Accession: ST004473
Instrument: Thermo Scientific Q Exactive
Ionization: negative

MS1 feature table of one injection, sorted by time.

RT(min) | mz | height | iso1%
13.12 | 159.066 | 5.1e4 | -
13.12 | 226.103 | 5.1e4 | -
13.12 | 254.949 | 5.0e4 | -
13.12 | 173.082 | 4.8e4 | -
13.12 | 155.071 | 4.7e4 | -
13.12 | 120.938 | 4.0e4 | -
13.14 | 195.927 | 3.6e5 | -
13.14 | 196.932 | 3.2e5 | -
13.14 | 260.840 | 2.7e5 | -
13.14 | 218.905 | 1.6e5 | -
13.14 | 261.835 | 1.6e5 | -
13.14 | 176.917 | 1.5e5 | -
13.14 | 492.879 | 1.2e5 | -
13.14 | 257.845 | 1.2e5 | -
13.14 | 98.924 | 9.9e4 | -
13.14 | 180.883 | 9.1e4 | -
13.14 | 143.916 | 7.5e4 | -
13.14 | 338.855 | 6.9e4 | -
13.14 | 330.842 | 5.9e4 | -
13.14 | 648.900 | 5.4e4 | -
13.14 | 136.953 | 5.2e4 | -
13.14 | 100.960 | 5.2e4 | -
13.14 | 470.898 | 4.4e4 | -
13.14 | 271.938 | 3.6e4 | -
13.16 | 197.885 | 2.2e5 | -
13.16 | 456.808 | 2.0e5 | -
13.16 | 320.828 | 1.2e5 | -
13.16 | 175.937 | 1.0e5 | -
13.16 | 158.939 | 9.3e4 | -
13.16 | 116.888 | 8.9e4 | -
13.16 | 317.828 | 8.2e4 | -
13.16 | 232.883 | 8.2e4 | -
13.16 | 318.827 | 8.1e4 | -
13.16 | 612.829 | 7.0e4 | -
13.16 | 314.829 | 6.7e4 | -
13.16 | 576.758 | 5.0e4 | -
13.16 | 112.999 | 4.5e4 | -
13.16 | 316.828 | 4.5e4 | -
13.16 | 144.067 | 4.4e4 | -
13.16 | 319.829 | 4.3e4 | -
13.16 | 159.086 | 3.8e4 | -
13.16 | 326.111 | 3.8e4 | -
13.19 | 270.926 | 3.0e5 | -
13.19 | 216.854 | 2.6e5 | -
13.19 | 238.892 | 2.1e5 | -
13.19 | 343.898 | 1.8e5 | -
13.19 | 358.841 | 1.7e5 | -
13.19 | 294.831 | 1.6e5 | 22
13.19 | 357.950 | 1.3e5 | -
13.19 | 218.942 | 1.3e5 | -
13.19 | 254.911 | 1.2e5 | -
13.19 | 342.899 | 8.5e4 | -
13.19 | 478.790 | 8.0e4 | -
13.19 | 379.932 | 6.6e4 | -
13.19 | 226.830 | 5.7e4 | -
13.19 | 398.805 | 5.3e4 | -
13.19 | 122.022 | 5.3e4 | -
13.19 | 217.854 | 5.1e4 | -
13.19 | 96.946 | 4.9e4 | -
13.19 | 129.050 | 4.6e4 | -
13.21 | 217.976 | 2.9e5 | -
13.21 | 285.002 | 2.8e5 | -
13.21 | 132.900 | 2.6e5 | -
13.21 | 196.903 | 2.5e5 | -
13.21 | 173.986 | 2.5e5 | -
13.21 | 273.883 | 2.0e5 | -
13.21 | 155.976 | 2.0e5 | -
13.21 | 137.892 | 1.8e5 | -
13.21 | 100.934 | 1.8e5 | -
13.21 | 116.921 | 1.6e5 | -
13.21 | 88.988 | 1.6e5 | -
13.21 | 260.873 | 1.6e5 | -
13.21 | 165.019 | 1.6e5 | -
13.21 | 161.914 | 1.6e5 | -
13.21 | 237.953 | 1.4e5 | -
13.21 | 196.905 | 1.2e5 | -
13.21 | 314.931 | 1.1e5 | -
13.21 | 141.071 | 1.0e5 | -
13.21 | 166.015 | 8.9e4 | -
13.21 | 176.895 | 8.5e4 | -
13.21 | 130.135 | 7.8e4 | -
13.21 | 177.903 | 7.6e4 | -
13.21 | 380.823 | 6.4e4 | -
13.21 | 316.890 | 5.8e4 | -
13.21 | 189.041 | 5.3e4 | -
13.21 | 185.082 | 5.2e4 | -
13.21 | 270.889 | 5.2e4 | -
13.21 | 115.004 | 4.7e4 | -
13.21 | 137.987 | 4.4e4 | -
13.21 | 181.938 | 4.4e4 | -
13.24 | 200.945 | 2.3e5 | -
13.24 | 133.014 | 2.2e5 | -
13.24 | 259.982 | 1.2e5 | -
13.24 | 132.923 | 1.1e5 | -
13.24 | 341.986 | 5.5e4 | -
13.24 | 401.914 | 5.1e4 | -
13.24 | 214.039 | 4.9e4 | -
13.24 | 205.072 | 4.4e4 | -
13.24 | 197.020 | 4.2e4 | -
13.24 | 401.023 | 4.1e4 | -
13.24 | 282.948 | 3.9e4 | -
13.24 | 97.931 | 3.7e4 | -
13.24 | 247.069 | 3.5e4 | -
13.24 | 175.025 | 3.4e4 | -
13.26 | 304.135 | 2.1e5 | -
13.26 | 116.970 | 6.2e4 | -
13.26 | 127.051 | 5.6e4 | -
13.26 | 191.056 | 4.0e4 | -
13.26 | 281.965 | 3.4e4 | -
13.28 | 259.091 | 3.0e5 | -
13.28 | 292.017 | 1.5e5 | -
13.28 | 202.026 | 9.6e4 | -
13.28 | 222.036 | 8.2e4 | -
13.28 | 156.028 | 6.7e4 | -
13.28 | 245.997 | 6.3e4 | -
13.28 | 249.987 | 5.4e4 | -
13.31 | 203.029 | 1.6e5 | -
13.31 | 203.023 | 1.0e5 | -
13.33 | 140.964 | 1.0e5 | -
13.33 | 74.045 | 5.6e4 | -
13.33 | 128.072 | 4.6e4 | -
13.33 | 202.029 | 3.7e4 | -
13.36 | 116.035 | 7.4e4 | -
13.36 | 245.967 | 5.8e4 | -
13.38 | 104.001 | 1.9e5 | -
13.38 | 223.985 | 9.0e4 | -
13.38 | 131.071 | 7.8e4 | -
13.38 | 267.058 | 5.0e4 | -
13.40 | 129.019 | 5.6e4 | -
13.40 | 159.971 | 5.4e4 | -
13.40 | 289.040 | 3.6e4 | -
13.43 | 186.038 | 3.9e5 | 6
13.43 | 290.119 | 2.8e5 | -
13.43 | 275.024 | 6.5e4 | -
13.43 | 166.036 | 4.9e4 | -
13.43 | 279.998 | 4.7e4 | -
13.43 | 105.032 | 4.5e4 | -
13.43 | 159.993 | 3.7e4 | -
13.45 | 189.013 | 3.5e5 | -
13.45 | 278.001 | 3.4e5 | -
13.45 | 144.028 | 1.6e5 | -
13.45 | 231.982 | 1.0e5 | -
13.45 | 126.031 | 8.3e4 | -
13.45 | 188.018 | 7.4e4 | -
13.45 | 253.042 | 7.2e4 | -
13.45 | 118.011 | 5.4e4 | -
13.45 | 268.042 | 4.7e4 | -
13.45 | 74.004 | 3.3e4 | -
13.48 | 208.020 | 1.6e5 | -
13.48 | 160.893 | 1.6e5 | -
13.48 | 214.049 | 1.6e5 | -
13.48 | 238.870 | 1.5e5 | -
13.48 | 234.872 | 1.4e5 | -
13.48 | 141.070 | 9.6e4 | -
13.48 | 130.134 | 8.2e4 | -
13.48 | 116.111 | 5.7e4 | -
13.48 | 248.013 | 5.0e4 | -
13.50 | 162.894 | 2.2e5 | -
13.50 | 156.895 | 1.4e5 | -
13.50 | 159.894 | 1.3e5 | -
13.50 | 161.894 | 8.8e4 | -
13.50 | 116.035 | 7.5e4 | -
13.50 | 236.871 | 7.3e4 | -
13.50 | 300.193 | 3.9e4 | -
13.50 | 271.974 | 3.9e4 | -
13.52 | 103.040 | 2.1e5 | -
13.52 | 237.871 | 1.4e5 | -
13.52 | 242.080 | 9.2e4 | -
13.52 | 242.873 | 8.7e4 | -
13.55 | 240.871 | 2.1e5 | -
13.55 | 132.982 | 1.9e5 | -
13.55 | 316.117 | 1.8e5 | -
13.55 | 90.971 | 1.5e5 | -
13.55 | 158.893 | 9.5e4 | -
13.55 | 164.895 | 8.3e4 | -
13.55 | 239.872 | 7.6e4 | -
13.55 | 346.056 | 6.5e4 | -
13.55 | 236.971 | 5.9e4 | -
13.57 | 127.015 | 1.2e5 | -
13.57 | 88.004 | 9.3e4 | -
13.57 | 194.819 | 8.3e4 | -
13.57 | 194.992 | 7.8e4 | -
13.57 | 171.006 | 5.3e4 | -
13.57 | 203.961 | 4.6e4 | -
13.57 | 102.020 | 4.3e4 | -
13.57 | 350.861 | 4.0e4 | -
13.57 | 158.082 | 3.9e4 | -
13.57 | 204.904 | 3.8e4 | -
13.57 | 270.889 | 3.5e4 | -
13.60 | 118.927 | 2.5e5 | -
13.60 | 100.926 | 6.8e4 | -
13.60 | 137.892 | 4.0e4 | -
13.60 | 290.894 | 3.5e4 | -
13.62 | 194.993 | 6.2e4 | -
13.62 | 130.034 | 5.5e4 | -
13.64 | 104.069 | 7.0e4 | -
13.67 | 94.951 | 6.1e4 | -
13.74 | 259.023 | 3.4e4 | -
13.79 | 141.071 | 8.5e4 | -
13.79 | 116.112 | 4.8e4 | -
